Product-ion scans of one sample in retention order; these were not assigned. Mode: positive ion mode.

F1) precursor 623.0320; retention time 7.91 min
289.930=54
331.945=83
351.950=62
393.964=159
413.970=98
415.967=78
455.983=131
457.980=49
475.990=161
477.985=278
540.004=745
541.007=85
558.014=240
621.393=88
623.032=999

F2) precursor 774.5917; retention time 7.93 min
86.063=8
104.077=183
132.076=89
133.076=14
159.090=8
161.108=10
175.127=8
178.085=13
184.053=66
259.191=9
333.232=19
355.177=16
355.215=53
356.218=19
357.192=11
401.224=10
428.370=18
440.313=45
441.314=13
518.345=10
771.523=9
774.592=999

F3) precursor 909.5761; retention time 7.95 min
184.053=36
399.205=10
431.304=13
441.225=14
459.304=182
460.307=48
473.244=32
474.248=10
501.242=70
502.247=17
653.315=17
654.318=13
655.334=20
657.343=12
849.552=88
850.560=39
851.565=15
852.562=10
905.531=173
906.532=338
907.534=144
909.575=999

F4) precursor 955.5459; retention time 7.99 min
333.231=5
347.086=6
517.275=8
653.313=14
654.315=6
679.332=105
680.338=39
681.336=11
705.355=5
793.489=17
794.492=8
955.546=999

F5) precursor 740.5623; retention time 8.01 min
184.052=999
185.056=51
489.241=53
491.259=66
740.560=54

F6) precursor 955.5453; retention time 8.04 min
147.091=6
161.109=5
307.217=8
331.216=13
347.089=7
359.248=10
365.097=6
491.258=7
653.315=103
654.319=34
655.318=9
679.331=13
705.349=27
706.347=14
793.500=14
794.494=8
955.545=999

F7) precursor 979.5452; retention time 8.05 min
405.131=11
677.316=62
678.319=19
705.349=47
706.356=16
817.491=12
818.490=7
979.545=999

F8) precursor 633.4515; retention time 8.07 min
105.040=314
119.057=467
121.073=308
131.059=396
133.074=365
145.076=512
147.091=300
157.078=297
159.092=402
161.109=455
171.095=339
173.110=357
175.127=351
201.144=408
213.145=316
267.198=439
285.208=405
331.215=618
359.249=473
631.432=332
631.472=470
633.450=999

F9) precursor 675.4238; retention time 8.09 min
299.150=79
327.182=111
327.219=110
339.184=378
340.185=133
341.198=999
342.203=206
343.178=136
343.214=375
355.180=254
356.186=163
357.194=254
358.199=79
359.208=105
371.174=261
373.192=148
507.266=111
529.516=226
547.526=153
672.425=182
673.424=347
675.425=460

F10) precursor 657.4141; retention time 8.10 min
84.995=218
311.187=59
325.167=62
325.202=106
339.184=336
339.242=111
340.189=200
341.199=878
342.203=192
343.214=93
355.179=286
356.184=54
357.194=189
359.210=81
371.174=114
373.192=69
516.511=55
534.525=69
654.567=999
655.401=193
655.572=522
657.414=922

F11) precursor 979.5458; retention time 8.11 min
184.051=45
255.196=14
325.203=17
339.177=14
341.201=15
356.182=17
357.193=17
405.128=19
641.426=19
642.422=15
659.427=17
661.453=14
675.438=14
677.314=70
678.330=21
705.339=35
706.354=37
817.500=15
975.637=14
976.645=23
977.644=44
979.544=999

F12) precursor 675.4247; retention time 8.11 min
262.239=252
299.153=180
317.162=414
327.218=240
339.183=720
340.188=188
341.201=728
342.203=204
343.183=206
343.215=669
355.177=479
356.184=341
357.195=407
359.207=268
371.174=620
373.192=282
529.516=335
547.524=395
548.524=176
672.434=463
673.413=886
675.423=999

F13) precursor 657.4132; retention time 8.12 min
84.996=70
297.203=23
325.165=22
325.203=28
339.182=112
339.242=57
340.187=51
341.199=999
342.203=227
343.211=55
355.180=128
356.184=29
357.194=62
359.209=21
371.176=36
373.190=29
516.515=26
534.522=25
654.568=392
655.397=83
655.571=194
657.413=590

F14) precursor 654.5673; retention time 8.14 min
84.995=147
144.077=35
159.091=36
297.204=41
325.166=38
325.206=29
339.184=152
339.242=150
340.190=40
340.248=41
341.199=999
342.202=153
343.208=29
353.197=50
355.179=140
356.185=44
357.195=63
367.182=45
371.175=46
398.324=32
652.547=33
654.567=991

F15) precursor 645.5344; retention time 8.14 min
262.239=192
264.254=715
265.258=133
280.251=367
325.202=104
341.198=393
342.201=152
343.212=109
357.192=96
359.210=147
500.480=345
501.485=150
502.494=904
503.499=372
518.491=348
519.492=138
520.508=999
521.510=367
522.521=804
523.526=192
642.419=226
643.432=747

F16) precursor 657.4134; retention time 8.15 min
84.995=219
325.167=58
325.204=129
327.180=53
339.183=209
339.244=140
340.189=89
341.199=605
342.203=180
343.214=87
353.199=51
355.178=248
356.184=54
357.195=189
359.213=48
371.174=82
373.189=66
516.514=54
654.566=999
655.400=195
655.570=551
657.414=663

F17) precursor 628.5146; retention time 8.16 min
84.995=96
95.053=56
109.071=22
135.053=20
144.076=53
145.025=92
151.124=93
169.137=76
204.103=40
295.180=21
315.146=19
325.202=49
327.183=19
339.149=28
339.181=43
341.199=64
357.196=25
625.033=35
625.422=145
626.433=76
626.496=22
628.514=999

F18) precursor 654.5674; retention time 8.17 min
84.995=123
107.056=37
121.074=33
151.089=31
237.206=35
239.223=38
255.125=35
257.232=35
325.168=33
339.184=146
339.241=138
340.191=74
340.251=35
341.200=173
342.202=38
349.195=33
355.181=97
357.195=99
371.173=44
613.424=41
623.395=39
654.568=999

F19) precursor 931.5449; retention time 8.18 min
184.053=16
333.231=5
347.086=8
493.276=5
517.279=5
566.547=11
655.332=49
656.334=14
679.333=57
680.337=17
769.495=11
931.545=999

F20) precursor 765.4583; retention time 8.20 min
146.957=6
184.052=24
305.200=9
333.234=9
428.367=20
429.374=6
467.259=9
484.396=7
489.242=140
490.245=40
491.251=11
495.290=7
517.275=123
518.276=39
581.474=9
703.473=11
704.470=7
762.542=13
762.580=12
763.492=11
763.541=10
765.458=999

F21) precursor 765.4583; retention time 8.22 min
84.995=9
104.076=14
133.075=8
184.053=40
185.020=9
305.202=13
333.230=10
428.366=44
429.370=10
484.396=12
489.242=174
490.246=54
491.254=9
517.275=137
518.277=44
519.288=15
703.466=19
762.552=19
762.586=24
763.501=25
763.577=15
765.458=999

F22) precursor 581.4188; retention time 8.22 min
105.040=535
119.058=858
121.074=527
131.059=512
133.075=793
143.060=695
145.076=994
147.092=710
157.077=999
159.094=658
161.110=682
169.079=545
171.094=959
173.110=819
183.096=865
185.112=533
195.097=582
197.112=524
199.129=729
209.113=813
305.199=554
581.417=899

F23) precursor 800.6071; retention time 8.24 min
86.064=7
104.077=168
105.080=13
121.073=6
131.058=6
132.075=77
133.075=12
145.076=8
161.109=13
173.110=7
175.127=7
178.087=16
184.053=23
267.196=6
285.209=6
333.233=44
334.236=12
359.249=9
361.264=7
472.359=8
544.359=9
800.607=999

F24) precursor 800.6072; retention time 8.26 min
86.063=5
104.077=195
105.081=14
132.075=77
133.079=8
178.086=15
184.052=26
333.233=12
361.264=5
472.359=14
544.361=9
800.607=999

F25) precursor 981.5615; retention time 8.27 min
184.049=7
339.184=7
347.082=6
357.197=5
653.318=19
654.315=7
679.330=57
680.336=19
705.346=14
706.356=8
731.373=12
732.365=8
819.512=15
820.515=5
977.639=5
978.670=7
979.552=14
979.669=10
981.560=999

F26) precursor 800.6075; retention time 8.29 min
86.064=5
104.077=190
105.080=11
132.075=87
133.079=8
145.076=5
178.086=18
184.052=20
307.216=16
361.267=6
385.265=7
472.360=9
544.362=9
800.608=999

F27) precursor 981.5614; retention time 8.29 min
653.318=29
654.317=10
679.334=15
680.335=8
705.347=5
731.365=46
732.375=17
733.375=6
819.507=10
820.501=5
981.561=999

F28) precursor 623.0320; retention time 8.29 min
289.929=54
309.208=416
310.211=93
331.942=78
337.169=88
351.953=54
353.948=34
393.964=171
413.970=86
415.966=104
455.983=135
457.977=46
475.989=140
477.985=288
540.003=742
541.008=75
558.014=254
623.032=999

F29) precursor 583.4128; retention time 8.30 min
95.053=411
107.055=640
109.072=424
119.057=786
121.073=793
133.074=664
145.077=708
147.092=418
157.077=872
159.092=832
171.094=712
173.111=695
183.096=586
185.112=502
195.097=584
197.113=719
199.129=610
209.114=999
211.129=404
233.116=480
235.132=482
249.148=408

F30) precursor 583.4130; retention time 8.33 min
107.055=539
119.057=437
123.053=421
133.075=836
135.091=523
143.060=425
145.076=910
147.092=457
157.078=999
159.093=629
171.095=789
173.112=886
175.089=428
183.095=584
185.112=552
197.112=482
199.128=485
209.114=525
269.169=476
283.192=420
581.416=684
583.406=717

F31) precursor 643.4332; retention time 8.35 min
262.240=64
264.254=162
280.249=99
325.204=265
326.208=80
341.198=430
342.202=113
343.214=61
355.178=61
357.194=191
358.197=53
388.197=72
500.480=100
502.494=303
503.498=87
518.488=113
519.497=45
520.506=311
521.507=82
522.523=124
641.417=744
643.433=999

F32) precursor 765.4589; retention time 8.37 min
127.012=8
135.090=11
184.053=39
243.066=19
307.215=10
401.219=9
428.368=29
429.372=12
489.240=10
491.258=135
492.262=43
497.305=16
515.260=143
516.262=48
517.272=21
703.464=25
704.467=17
762.493=25
762.552=25
762.581=24
763.499=101
765.458=999

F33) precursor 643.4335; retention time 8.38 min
262.239=182
264.254=370
280.249=162
325.203=202
328.251=96
339.180=77
341.198=362
342.203=102
355.182=93
357.193=156
388.196=150
500.478=187
501.485=77
502.494=543
503.500=173
518.490=193
519.495=82
520.505=523
521.510=138
522.520=194
641.419=705
643.433=999

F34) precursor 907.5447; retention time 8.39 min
104.076=9
132.076=7
184.053=19
309.230=7
347.085=7
493.270=7
631.330=18
632.338=6
655.332=90
656.333=25
657.341=12
658.345=5
679.330=6
738.456=12
739.460=13
741.456=10
745.492=21
746.487=7
851.549=8
904.598=13
905.601=13
907.544=999

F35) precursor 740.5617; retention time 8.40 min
184.052=999
185.055=64
313.262=32
489.242=106
490.250=24
491.257=23
493.273=143
494.276=36
740.560=68

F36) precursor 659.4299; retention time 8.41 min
147.090=118
159.095=125
173.111=95
185.111=94
267.196=253
325.202=174
339.183=391
340.187=105
341.199=884
342.201=213
343.181=116
343.212=174
355.179=291
356.185=130
357.195=999
358.199=164
359.207=113
371.174=201
656.400=116
656.574=105
657.414=751
659.429=653

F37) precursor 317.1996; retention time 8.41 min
93.037=633
95.054=386
105.040=856
107.056=637
119.057=926
121.073=602
131.059=453
133.074=923
135.054=477
143.060=417
145.077=999
147.091=529
149.071=388
157.079=690
159.094=795
161.071=569
161.110=496
171.095=617
173.110=477
175.089=450
185.110=352
199.127=347

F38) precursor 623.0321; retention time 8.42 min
125.965=44
269.923=64
289.931=69
290.914=44
291.925=39
331.944=119
351.952=86
353.947=55
373.954=38
393.963=222
395.959=55
413.971=149
415.966=131
455.983=190
457.978=61
475.989=221
477.985=359
478.982=43
540.004=912
541.005=105
558.015=307
623.032=999

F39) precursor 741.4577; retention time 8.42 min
184.052=999
185.057=56
489.243=114
490.248=26
493.274=113
494.276=24
741.458=822

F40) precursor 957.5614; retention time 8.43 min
184.053=17
309.229=9
341.196=10
355.223=8
518.488=22
520.505=11
641.415=16
643.422=9
644.438=10
655.330=87
656.330=34
657.406=9
695.571=10
705.349=37
763.513=8
791.468=27
792.487=12
795.513=20
954.585=13
955.534=12
955.592=19
957.561=999

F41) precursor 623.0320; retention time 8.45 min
269.924=40
289.931=57
290.914=41
291.925=40
331.944=103
351.952=79
353.947=50
373.956=38
393.963=203
413.971=122
415.967=126
455.982=199
457.979=60
475.989=201
477.985=371
478.982=38
540.004=919
541.006=96
558.015=306
623.032=999

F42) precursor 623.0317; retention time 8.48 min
269.923=42
289.931=62
290.915=41
331.944=100
339.183=57
351.951=76
353.946=39
393.963=184
395.960=43
413.971=128
415.966=105
455.984=172
457.979=48
475.989=173
477.986=344
540.004=864
541.005=104
558.016=275
559.019=40
620.408=63
620.913=53
623.032=999

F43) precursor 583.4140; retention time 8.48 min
119.057=754
121.073=610
133.075=718
143.060=766
145.076=929
147.092=662
157.078=987
159.092=508
171.095=588
173.110=786
183.096=999
185.112=576
195.097=580
197.112=521
199.128=613
207.099=641
209.113=939
211.129=428
221.116=430
223.131=509
235.132=434
261.149=454

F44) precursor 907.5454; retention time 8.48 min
184.052=8
313.263=10
651.302=23
652.304=8
659.362=76
660.368=20
698.427=7
745.489=13
905.598=6
907.544=999

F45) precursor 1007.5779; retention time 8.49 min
311.188=8
333.230=9
334.231=7
339.182=9
341.198=9
357.197=9
371.175=8
569.309=7
643.433=8
659.435=7
660.428=6
679.331=36
680.332=10
681.338=8
687.384=8
691.420=7
731.363=55
732.369=17
733.361=9
1004.626=10
1005.674=18
1007.577=999

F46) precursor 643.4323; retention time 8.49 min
260.223=62
262.238=42
264.254=73
280.251=58
325.203=57
334.302=42
341.199=200
342.204=41
355.177=47
357.194=59
498.463=131
499.466=48
500.479=51
502.493=107
503.496=37
516.475=152
517.475=60
518.486=52
520.505=124
522.524=46
641.418=204
643.434=999

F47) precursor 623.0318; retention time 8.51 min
289.929=46
290.915=39
309.208=105
331.944=95
337.167=43
351.951=69
393.963=173
413.969=103
415.966=115
455.983=166
457.981=55
475.989=170
477.986=333
478.982=39
540.004=837
541.008=84
558.015=288
620.411=54
620.912=47
623.032=999

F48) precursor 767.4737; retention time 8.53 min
119.058=7
131.059=6
133.075=6
135.091=10
161.109=11
173.111=6
184.052=13
215.162=6
243.066=6
259.189=7
307.215=10
331.216=6
333.232=28
334.236=6
428.369=8
491.258=160
492.261=51
493.263=8
517.275=118
518.278=34
519.280=8
767.473=999

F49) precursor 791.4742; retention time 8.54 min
104.077=27
132.075=13
161.109=7
184.053=16
243.069=19
333.233=6
515.258=162
516.263=42
517.274=141
518.278=44
519.284=10
788.598=10
789.519=10
789.602=7
791.474=999

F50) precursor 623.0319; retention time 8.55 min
289.930=51
309.207=324
310.211=71
331.944=82
337.168=98
351.951=56
353.948=42
355.179=37
393.964=161
395.961=41
413.971=94
415.965=94
455.983=147
457.980=51
475.990=158
477.985=298
540.004=771
541.006=84
558.016=239
623.032=999

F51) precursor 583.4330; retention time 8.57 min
93.037=363
107.056=424
109.071=370
119.057=423
121.074=368
131.059=514
133.075=393
135.090=446
145.077=495
147.092=458
149.108=558
157.078=588
159.094=690
161.109=438
171.095=544
173.109=646
185.111=356
199.128=463
215.163=384
307.214=345
333.233=539
583.432=999

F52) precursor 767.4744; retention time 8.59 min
104.078=37
135.091=18
159.094=24
161.108=22
184.052=156
280.250=30
307.216=19
313.262=24
325.201=23
333.237=17
428.369=41
491.260=187
492.265=49
517.273=96
518.277=48
570.486=42
588.498=19
679.430=20
764.506=21
764.568=38
765.481=44
767.474=999

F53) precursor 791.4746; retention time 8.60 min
86.063=30
104.077=165
132.075=71
184.053=256
309.206=94
338.332=56
456.403=27
474.293=42
477.315=73
497.309=27
515.258=155
516.264=52
517.276=157
518.280=50
623.407=28
772.578=74
773.572=54
788.506=56
788.583=159
789.515=112
789.567=142
791.474=999

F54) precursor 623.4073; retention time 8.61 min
309.207=999
310.211=220
311.215=22
331.944=42
337.167=160
338.172=39
351.950=25
393.964=65
413.971=38
415.967=45
455.983=65
457.979=22
475.990=64
477.985=117
540.004=293
541.005=31
558.017=97
623.406=50

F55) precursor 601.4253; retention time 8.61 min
107.055=630
119.057=551
121.074=615
123.089=431
133.075=620
135.091=875
145.077=502
147.092=720
149.108=462
157.077=568
159.092=683
161.109=667
173.111=790
175.126=683
185.111=475
187.128=510
213.147=452
555.417=502
583.413=680
584.415=446
598.501=474
601.430=999

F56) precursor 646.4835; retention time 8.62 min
121.073=129
147.092=129
223.080=154
262.238=151
264.254=466
280.250=303
325.201=122
328.253=199
329.259=170
341.198=327
343.215=124
500.482=240
502.495=552
503.498=235
518.490=159
520.506=453
521.511=213
522.521=358
523.524=139
643.436=999
643.542=131
644.424=774

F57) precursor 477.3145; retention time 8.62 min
85.069=22
118.046=22
137.032=24
137.068=30
151.051=22
151.089=26
153.031=291
154.032=22
165.068=373
166.071=80
173.077=22
184.052=54
251.031=30
253.056=36
352.266=27
363.162=22
365.186=286
366.188=74
418.300=25
474.350=65
475.316=75
477.314=999

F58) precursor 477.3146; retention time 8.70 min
81.036=12
107.019=24
125.032=125
126.036=14
135.018=66
153.030=575
154.034=53
155.045=18
165.069=27
171.043=376
172.047=42
184.052=13
193.027=16
253.053=25
305.160=124
306.162=20
365.185=234
366.187=56
417.292=135
418.295=42
477.314=999

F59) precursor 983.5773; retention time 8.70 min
175.090=9
187.127=11
285.171=10
299.156=11
315.182=10
317.196=11
355.177=10
477.316=14
525.383=15
526.390=9
655.328=56
656.338=25
731.367=67
732.367=24
793.489=13
821.523=11
822.530=16
979.644=12
980.671=16
981.551=20
981.652=20
983.578=999

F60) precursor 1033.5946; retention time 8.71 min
161.109=13
184.054=14
309.179=13
339.181=17
341.196=21
343.178=16
355.178=18
375.205=14
560.391=19
657.392=13
705.344=15
706.345=23
731.362=92
732.367=25
793.484=79
794.491=42
795.492=16
871.528=14
1030.648=18
1031.626=22
1031.692=23
1033.593=999

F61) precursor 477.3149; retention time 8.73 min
95.054=39
105.041=70
124.971=43
133.075=52
135.018=48
153.032=129
165.068=241
171.044=348
184.046=46
250.090=63
253.055=36
305.161=48
362.222=193
363.225=43
364.218=35
365.185=220
366.201=53
417.290=182
418.294=45
474.350=637
475.351=347
477.314=999

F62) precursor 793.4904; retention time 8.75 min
104.077=16
105.040=9
119.057=11
135.090=9
159.094=13
184.051=32
285.209=11
307.215=10
331.217=21
359.248=23
469.273=9
491.259=165
492.261=39
493.269=14
517.273=29
518.282=10
543.293=63
544.295=20
772.573=16
790.585=55
791.592=31
793.490=999

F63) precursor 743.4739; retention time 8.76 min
184.052=134
185.055=8
203.035=6
243.070=6
307.217=9
309.230=25
313.263=9
323.211=7
331.216=7
428.366=7
469.276=6
489.242=8
491.259=118
492.261=33
493.274=112
494.278=34
495.290=22
496.293=7
561.451=7
740.554=8
741.561=8
743.473=999

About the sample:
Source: Sarcophyton glaucum
Mass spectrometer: maXis
Latitude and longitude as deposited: 7.31 N, 134.52 E
Method: C18 reverse phase, ESI positive, maXis
Setting: KB Channel
Extract: dichloromethane-methanol (1:1)
Strain: S. glaucum clade D
Material: soft coral crude extract
Title: Sarcophyton coral samples from Palau
Keywords: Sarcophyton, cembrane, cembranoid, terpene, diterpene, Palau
